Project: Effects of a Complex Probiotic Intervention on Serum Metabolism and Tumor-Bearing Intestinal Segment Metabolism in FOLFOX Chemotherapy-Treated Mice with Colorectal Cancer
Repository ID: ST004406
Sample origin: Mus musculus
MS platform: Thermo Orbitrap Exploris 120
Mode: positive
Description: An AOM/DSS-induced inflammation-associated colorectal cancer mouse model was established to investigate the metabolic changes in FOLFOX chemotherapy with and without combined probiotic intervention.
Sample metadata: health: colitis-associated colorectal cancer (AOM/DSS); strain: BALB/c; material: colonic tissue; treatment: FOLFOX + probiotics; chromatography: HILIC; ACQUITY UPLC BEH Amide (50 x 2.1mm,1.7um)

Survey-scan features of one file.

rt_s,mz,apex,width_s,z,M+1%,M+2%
279,720.363,2.6e6,3,2,71,-
279,560.285,5.5e5,3,-,-,-
279,366.053,4.6e5,8,-,-,-
279,304.098,3.5e5,7,-,-,-
279,882.490,2.8e5,9,-,-,-
279,499.973,2.6e5,9,-,-,-
279,521.968,2.0e5,8,-,-,-
279,286.087,2.1e6,9,1,11,-
279,340.028,1.1e6,13,-,-,-
279,883.932,1.0e6,3,-,-,-
279,884.434,5.2e5,5,-,-,-
279,902.429,4.8e5,3,-,-,-
279,590.646,2.2e5,3,-,-,-
279,882.822,2.0e5,10,-,-,-
279,421.983,2.0e5,9,-,-,-
280,263.053,1.3e6,6,-,-,-
280,623.686,6.7e5,3,3,91,-
280,655.935,6.4e5,3,-,-,-
280,304.032,5.4e5,10,-,-,-
280,308.680,4.7e5,3,-,-,-
280,393.235,4.1e5,3,-,-,-
280,655.793,4.0e5,3,-,-,-
280,443.965,2.9e5,9,-,-,-
280,882.601,2.7e5,9,-,-,-
280,262.032,2.3e5,8,-,-,-
280,334.054,2.1e5,11,-,-,-
280,583.307,2.1e5,3,-,-,-
280,357.934,2.1e5,17,-,-,-
281,523.564,1.2e6,3,-,-,-
281,523.314,9.9e5,3,-,-,-
281,345.078,6.8e5,6,-,-,-
281,363.999,2.8e5,9,-,-,-
281,655.649,2.5e5,3,-,-,-
281,765.090,2.3e5,4,-,-,-
281,992.798,2.2e5,4,-,-,-
281,473.582,1.9e5,3,-,-,-
281,326.014,6.0e5,10,-,-,-
281,366.692,5.4e5,2,-,-,-
281,341.988,3.4e5,10,-,-,-
281,184.115,2.4e5,7,-,-,-
